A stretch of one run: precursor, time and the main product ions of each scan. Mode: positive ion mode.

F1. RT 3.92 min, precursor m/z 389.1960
{150.0801, 9}; {166.1301, 6}; {178.0890, 6}; {196.1141, 23}; {215.1891, 11}; {244.1191, 42}; {245.0121, 11}; {261.1161, 12}; {263.1451, 10}; {273.1251, 9}; {292.0861, 28}; {293.0740, 6}; {295.1901, 13}; {315.1541, 6}; {341.1270, 100}; {342.1400, 31}; {343.1100, 14}; {344.0770, 6}; {345.1951, 8}; {353.1130, 12}; {371.2000, 91}; {372.1440, 25}

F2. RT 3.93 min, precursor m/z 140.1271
{56.0050, 2}; {70.0591, 1}; {84.0451, 89}; {93.0690, 5}; {95.0601, 4}; {96.0611, 8}; {97.0330, 3}; {98.0530, 3}; {111.0531, 2}; {112.1261, 22}; {122.1100, 100}; {122.9970, 4}

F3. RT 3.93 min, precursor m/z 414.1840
{141.0931, 4}; {143.0811, 9}; {169.0911, 13}; {171.0881, 23}; {226.1470, 4}; {242.1111, 13}; {243.1381, 13}; {244.1151, 100}; {245.0881, 7}; {268.0561, 5}; {286.1180, 9}; {299.3280, 3}; {300.1811, 23}; {301.1451, 22}; {301.9741, 4}; {311.1761, 17}; {312.1521, 2}; {339.1801, 91}; {340.0861, 18}; {385.0981, 2}; {396.1460, 10}; {397.1080, 5}

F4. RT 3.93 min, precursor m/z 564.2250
{356.1601, 7}; {451.2191, 11}; {467.3121, 8}; {475.1301, 19}; {476.1400, 8}; {491.1991, 11}; {493.3470, 11}; {494.1801, 7}; {498.3401, 13}; {505.5100, 9}; {518.1230, 10}; {519.0760, 8}; {520.2220, 8}; {521.8011, 6}; {528.1900, 23}; {529.1940, 22}; {530.2090, 6}; {536.2850, 38}; {537.2651, 22}; {546.2811, 100}; {547.2471, 75}; {548.2380, 17}

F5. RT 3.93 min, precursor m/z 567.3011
{256.1860, 7}; {286.2381, 13}; {343.1660, 10}; {438.3140, 10}; {451.1500, 8}; {453.1320, 10}; {462.9980, 10}; {481.1740, 12}; {496.0881, 11}; {500.2411, 16}; {507.4441, 8}; {523.1490, 14}; {531.2090, 31}; {538.1691, 26}; {539.3391, 7}; {543.2610, 8}; {548.2720, 97}; {549.2120, 100}; {550.1380, 22}; {550.9280, 10}; {557.7250, 9}; {558.7231, 29}

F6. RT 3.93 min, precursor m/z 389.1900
{196.1101, 27}; {215.0861, 10}; {244.1130, 43}; {245.0870, 10}; {261.0881, 13}; {263.1131, 12}; {273.1291, 7}; {292.1570, 26}; {293.1501, 7}; {295.1140, 11}; {341.1280, 75}; {342.1400, 26}; {343.0861, 19}; {344.1160, 8}; {345.1511, 17}; {353.1360, 14}; {354.1320, 7}; {360.1190, 6}; {361.1870, 8}; {370.1431, 13}; {371.1950, 100}; {372.1790, 36}

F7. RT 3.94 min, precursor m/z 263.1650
{120.0160, 31}; {149.1410, 10}; {150.1300, 6}; {165.1571, 30}; {166.0631, 66}; {167.0190, 17}; {178.9160, 9}; {181.1540, 6}; {191.1651, 20}; {194.8970, 12}; {203.1420, 9}; {205.1380, 9}; {207.1711, 18}; {217.0691, 100}; {218.0971, 20}; {219.0480, 11}; {234.0890, 13}; {235.0360, 13}; {244.0390, 23}; {245.1771, 94}; {246.1361, 31}; {259.0580, 7}

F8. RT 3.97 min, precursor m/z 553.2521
{189.0950, 25}; {190.0821, 5}; {211.1190, 6}; {268.0331, 5}; {286.1660, 52}; {287.1141, 6}; {343.1651, 100}; {344.1570, 14}; {365.2151, 17}; {383.1060, 6}; {453.2430, 13}; {456.1391, 5}; {466.2020, 45}; {467.2461, 16}; {478.4131, 4}; {479.3930, 4}; {507.1991, 12}; {524.2250, 28}; {534.2661, 43}; {535.2330, 45}; {536.1510, 16}; {536.7970, 6}

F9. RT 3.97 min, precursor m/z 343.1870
{155.0371, 57}; {168.8020, 1}; {173.9280, 2}; {189.0641, 100}; {189.9520, 1}; {268.1080, 29}; {269.0230, 6}; {286.0730, 4}; {314.9970, 1}; {325.1060, 4}; {325.9820, 5}; {340.3540, 2}

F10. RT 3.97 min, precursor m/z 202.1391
{72.0291, 3}; {72.9591, 3}; {84.9890, 2}; {87.1181, 1}; {90.0440, 1}; {95.0601, 1}; {98.0061, 8}; {100.0431, 5}; {102.9960, 2}; {116.0241, 25}; {124.0461, 6}; {142.1241, 15}; {156.0561, 4}; {159.9931, 4}; {166.0741, 4}; {171.9711, 1}; {173.1821, 2}; {174.1521, 25}; {175.0871, 3}; {184.0771, 100}; {185.0100, 8}

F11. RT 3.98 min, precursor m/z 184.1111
{56.9341, 1}; {72.9860, 2}; {83.9900, 2}; {84.9880, 2}; {86.1111, 12}; {95.1040, 6}; {96.0640, 2}; {112.1241, 4}; {113.0720, 3}; {124.1041, 40}; {125.1211, 2}; {129.9811, 1}; {142.0341, 100}; {143.0871, 4}; {156.1211, 17}; {157.0600, 3}; {166.0371, 37}; {167.0901, 2}

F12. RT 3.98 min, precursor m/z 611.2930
{284.0921, 3}; {327.2031, 3}; {328.1391, 6}; {355.1511, 5}; {396.2291, 11}; {397.1480, 4}; {412.2760, 3}; {455.2211, 3}; {480.2111, 3}; {483.2321, 11}; {484.1411, 2}; {498.1681, 7}; {499.2491, 2}; {509.3551, 4}; {540.2991, 12}; {566.2261, 5}; {567.2131, 3}; {583.3070, 51}; {584.3130, 18}; {592.4661, 3}; {593.2490, 100}; {594.2321, 34}

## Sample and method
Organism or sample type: Trichophyton erinacei
Mass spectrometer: Orbitrap Fusion
Strain: IMI 101051
Medium: Sabouraud dextrose broth
Extract: HP-20 resin, acetone eluate
Material: culture broth extract
Dataset: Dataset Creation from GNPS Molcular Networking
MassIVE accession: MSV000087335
